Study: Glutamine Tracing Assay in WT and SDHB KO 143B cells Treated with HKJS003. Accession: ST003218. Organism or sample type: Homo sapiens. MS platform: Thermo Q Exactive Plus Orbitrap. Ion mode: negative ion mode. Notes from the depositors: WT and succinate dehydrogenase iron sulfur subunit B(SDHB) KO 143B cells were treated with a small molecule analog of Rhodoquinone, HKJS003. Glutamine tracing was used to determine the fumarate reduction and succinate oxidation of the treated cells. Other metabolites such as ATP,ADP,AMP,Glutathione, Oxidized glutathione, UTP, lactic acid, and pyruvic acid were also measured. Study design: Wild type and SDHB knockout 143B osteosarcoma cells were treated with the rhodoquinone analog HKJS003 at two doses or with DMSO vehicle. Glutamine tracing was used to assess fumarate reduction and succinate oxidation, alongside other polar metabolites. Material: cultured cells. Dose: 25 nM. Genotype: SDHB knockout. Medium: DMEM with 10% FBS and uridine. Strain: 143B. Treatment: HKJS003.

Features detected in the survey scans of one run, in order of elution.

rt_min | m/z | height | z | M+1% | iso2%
12.32 | 123.038 | 4.9e4 | - | - | -
12.32 | 221.068 | 4.8e4 | - | - | -
12.32 | 168.041 | 4.5e4 | - | - | -
12.35 | 115.920 | 6.9e4 | - | - | -
12.35 | 159.893 | 4.8e4 | - | - | -
12.35 | 187.073 | 4.5e4 | - | - | -
12.35 | 287.039 | 4.5e4 | - | - | -
12.35 | 151.039 | 4.5e4 | - | - | -
12.37 | 265.057 | 1.7e5 | - | - | -
12.37 | 313.186 | 1.1e5 | 1 | 11 | -
12.37 | 139.975 | 4.5e4 | - | - | -
12.39 | 185.090 | 1.3e5 | - | - | -
12.39 | 156.894 | 4.5e4 | - | - | -
12.42 | 219.088 | 7.6e4 | - | - | -
12.42 | 213.149 | 6.9e4 | - | - | -
12.42 | 319.064 | 5.5e4 | - | - | -
12.44 | 117.019 | 1.1e5 | - | - | -
12.44 | 203.088 | 5.8e4 | - | - | -
12.44 | 79.029 | 5.2e4 | - | - | -
12.44 | 101.018 | 5.1e4 | - | - | -
12.49 | 326.076 | 3.1e5 | - | - | -
12.49 | 159.527 | 9.9e4 | - | - | -
12.49 | 440.022 | 8.3e4 | 1 | 12 | -
12.49 | 305.063 | 6.5e4 | - | - | -
12.50 | 329.094 | 3.1e5 | 1 | 20 | 19
12.50 | 308.066 | 1.4e5 | 1 | 8 | 22
12.50 | 311.083 | 1.3e5 | - | - | -
12.50 | 447.943 | 8.7e4 | 1 | 13 | 38
12.50 | 312.079 | 6.6e4 | - | - | -
12.50 | 445.942 | 5.9e4 | - | - | -
12.51 | 110.024 | 3.3e5 | - | - | -
12.51 | 307.069 | 2.0e5 | - | - | -
12.51 | 324.077 | 1.6e5 | - | - | -
12.51 | 216.051 | 1.5e5 | - | - | -
12.51 | 327.087 | 1.5e5 | - | - | -
12.51 | 323.073 | 1.3e5 | - | - | -
12.51 | 328.082 | 6.9e4 | - | - | -
12.51 | 444.943 | 6.6e4 | - | - | -
12.51 | 462.004 | 6.5e4 | - | - | -
12.51 | 284.042 | 5.7e4 | - | - | -
12.51 | 108.032 | 5.4e4 | - | - | -
12.51 | 99.044 | 5.2e4 | - | - | -
12.51 | 441.944 | 5.1e4 | - | - | -
12.52 | 306.066 | 7.0e4 | - | - | -
12.52 | 309.076 | 6.0e4 | - | - | -
12.52 | 245.068 | 5.7e4 | - | - | -
12.54 | 330.089 | 1.9e5 | 1 | 30 | -
12.54 | 328.090 | 1.1e5 | - | - | -
12.54 | 364.027 | 8.9e4 | 1 | 12 | -
12.54 | 239.105 | 7.7e4 | - | - | -
12.54 | 170.996 | 6.6e4 | - | - | -
12.54 | 155.045 | 5.4e4 | - | - | -
12.54 | 160.070 | 4.8e4 | - | - | -
12.54 | 112.003 | 4.7e4 | - | - | -
12.56 | 94.003 | 1.6e5 | - | - | -
12.56 | 218.068 | 7.4e4 | - | - | -
12.56 | 215.068 | 4.9e4 | - | - | -
12.59 | 117.020 | 1.5e5 | - | - | -
12.59 | 170.046 | 7.8e4 | - | - | -
12.59 | 84.019 | 7.4e4 | - | - | -
12.59 | 104.024 | 6.5e4 | - | - | -
12.59 | 118.004 | 6.3e4 | - | - | -
12.59 | 123.030 | 5.9e4 | - | - | -
12.59 | 95.060 | 5.6e4 | - | - | -
12.59 | 94.040 | 5.6e4 | - | - | -
12.59 | 207.088 | 5.3e4 | - | - | -
12.59 | 79.029 | 5.1e4 | - | - | -
12.59 | 158.054 | 5.0e4 | - | - | -
12.59 | 96.044 | 4.6e4 | - | - | -
12.61 | 185.046 | 8.3e4 | - | - | -
12.61 | 149.054 | 7.4e4 | - | - | -
12.61 | 147.055 | 7.2e4 | - | - | -
12.61 | 132.039 | 6.7e4 | - | - | -
12.61 | 220.084 | 6.1e4 | - | - | -
12.61 | 218.104 | 6.1e4 | - | - | -
12.61 | 172.070 | 5.9e4 | - | - | -
12.61 | 201.089 | 5.8e4 | - | - | -
12.61 | 141.066 | 5.4e4 | - | - | -
12.61 | 187.073 | 5.3e4 | - | - | -
12.63 | 98.966 | 5.6e4 | - | - | -
12.63 | 136.961 | 5.6e4 | - | - | -
12.63 | 90.026 | 5.5e4 | - | - | -
12.66 | 313.931 | 6.3e4 | - | - | -
12.68 | 206.163 | 5.2e4 | - | - | -
12.68 | 116.079 | 5.1e4 | - | - | -
12.71 | 117.020 | 9.4e4 | - | - | -
12.73 | 200.173 | 5.0e4 | - | - | -
12.80 | 176.082 | 1.2e5 | - | - | -
12.80 | 117.019 | 9.8e4 | - | - | -
12.80 | 169.123 | 5.0e4 | - | - | -
12.80 | 182.046 | 4.9e4 | - | - | -
12.80 | 143.035 | 4.7e4 | - | - | -
12.80 | 146.046 | 4.6e4 | - | - | -
12.85 | 196.910 | 7.1e4 | - | - | -
12.87 | 136.990 | 5.8e4 | - | - | -
12.90 | 153.091 | 6.7e4 | - | - | -
12.90 | 142.050 | 5.8e4 | - | - | -
12.90 | 123.030 | 5.0e4 | - | - | -
12.90 | 129.029 | 5.0e4 | - | - | -
12.90 | 116.923 | 4.9e4 | - | - | -
12.92 | 235.079 | 8.7e4 | - | - | -
12.92 | 178.059 | 5.6e4 | - | - | -
12.95 | 131.082 | 2.8e5 | - | - | -
12.95 | 195.086 | 2.0e5 | - | - | -
12.95 | 293.064 | 8.2e4 | - | - | -
12.97 | 151.039 | 5.7e4 | - | - | -
12.97 | 232.925 | 4.7e4 | - | - | -
13.00 | 301.051 | 4.8e4 | - | - | -
13.00 | 88.003 | 4.5e4 | - | - | -
13.02 | 94.003 | 2.1e5 | - | - | -
13.02 | 76.003 | 1.3e5 | - | - | -
13.02 | 132.019 | 1.2e5 | - | - | -
13.02 | 176.046 | 1.1e5 | - | - | -
13.02 | 115.014 | 9.1e4 | - | - | -
13.02 | 149.035 | 8.8e4 | - | - | -
13.02 | 169.051 | 8.4e4 | - | - | -
13.02 | 104.024 | 8.0e4 | - | - | -
13.02 | 218.068 | 7.5e4 | - | - | -
13.02 | 219.088 | 7.2e4 | - | - | -
13.02 | 132.039 | 7.2e4 | - | - | -
13.02 | 97.003 | 6.8e4 | - | - | -
13.02 | 115.029 | 6.7e4 | - | - | -
13.02 | 182.046 | 6.6e4 | - | - | -
13.02 | 123.030 | 6.5e4 | - | - | -
13.02 | 94.040 | 6.5e4 | - | - | -
13.02 | 149.054 | 6.3e4 | - | - | -
13.02 | 79.029 | 6.2e4 | - | - | -
13.02 | 167.057 | 5.6e4 | - | - | -
13.02 | 207.088 | 5.6e4 | - | - | -
13.02 | 118.004 | 5.5e4 | - | - | -
13.02 | 188.093 | 5.5e4 | - | - | -
13.02 | 158.054 | 5.3e4 | - | - | -
13.02 | 137.071 | 5.3e4 | - | - | -
13.02 | 144.019 | 5.3e4 | - | - | -
13.02 | 192.077 | 5.2e4 | - | - | -
13.02 | 141.066 | 4.9e4 | - | - | -
13.02 | 168.041 | 4.9e4 | - | - | -
13.02 | 119.043 | 4.8e4 | - | - | -
13.02 | 139.014 | 4.6e4 | - | - | -
13.02 | 186.157 | 4.6e4 | - | - | -
13.02 | 160.070 | 4.6e4 | - | - | -
13.04 | 205.073 | 1.3e5 | - | - | -
13.04 | 185.046 | 8.6e4 | - | - | -
13.04 | 170.046 | 7.9e4 | - | - | -
13.04 | 148.062 | 7.8e4 | - | - | -
13.04 | 189.041 | 7.4e4 | - | - | -
13.04 | 155.045 | 6.9e4 | - | - | -
13.04 | 212.057 | 6.2e4 | - | - | -
13.04 | 215.093 | 5.7e4 | - | - | -
13.04 | 126.019 | 5.5e4 | - | - | -
13.04 | 92.032 | 5.1e4 | - | - | -
13.04 | 146.046 | 5.1e4 | - | - | -
13.04 | 182.056 | 5.0e4 | - | - | -
13.04 | 172.070 | 4.6e4 | - | - | -
13.04 | 197.082 | 4.6e4 | - | - | -
13.14 | 159.893 | 4.7e4 | - | - | -
13.21 | 90.922 | 5.6e4 | - | - | -
13.26 | 94.003 | 1.8e5 | - | - | -
13.26 | 117.020 | 1.7e5 | - | - | -
13.26 | 168.041 | 6.7e4 | - | - | -
13.26 | 188.093 | 6.2e4 | - | - | -
13.26 | 201.089 | 6.0e4 | - | - | -
13.26 | 182.056 | 5.8e4 | - | - | -
13.26 | 79.029 | 5.2e4 | - | - | -
13.28 | 196.928 | 5.7e4 | - | - | -
13.31 | 186.157 | 5.0e4 | - | - | -
13.33 | 187.073 | 6.2e4 | - | - | -
13.33 | 172.051 | 6.1e4 | - | - | -
13.33 | 212.057 | 5.6e4 | - | - | -
13.33 | 220.084 | 5.0e4 | - | - | -
13.33 | 158.054 | 5.0e4 | - | - | -
13.33 | 139.014 | 4.8e4 | - | - | -
13.36 | 76.003 | 1.0e5 | - | - | -
13.36 | 107.037 | 8.4e4 | - | - | -
13.36 | 185.046 | 7.0e4 | - | - | -
13.36 | 188.093 | 5.8e4 | - | - | -
13.36 | 136.039 | 5.4e4 | - | - | -
13.36 | 108.032 | 4.8e4 | - | - | -
13.36 | 115.029 | 4.8e4 | - | - | -
13.36 | 146.046 | 4.6e4 | - | - | -
13.38 | 99.008 | 4.7e4 | - | - | -
13.38 | 140.965 | 4.5e4 | - | - | -
13.41 | 117.019 | 8.3e4 | - | - | -
13.45 | 216.853 | 1.0e5 | - | - | -
13.48 | 112.936 | 2.4e5 | - | - | -
13.50 | 151.039 | 5.3e4 | - | - | -
13.50 | 136.949 | 4.7e4 | - | - | -
13.55 | 194.939 | 5.7e4 | - | - | -
13.55 | 172.070 | 5.2e4 | - | - | -
13.60 | 234.100 | 4.9e4 | - | - | -
13.60 | 96.044 | 4.5e4 | - | - | -
13.62 | 188.094 | 7.5e4 | - | - | -
13.62 | 123.030 | 6.1e4 | - | - | -
13.62 | 132.039 | 5.8e4 | - | - | -
13.62 | 144.019 | 5.0e4 | - | - | -
13.65 | 117.020 | 1.6e5 | - | - | -
13.65 | 104.024 | 7.0e4 | - | - | -
13.65 | 146.046 | 6.0e4 | - | - | -
13.65 | 220.084 | 5.4e4 | - | - | -
13.65 | 182.056 | 5.4e4 | - | - | -
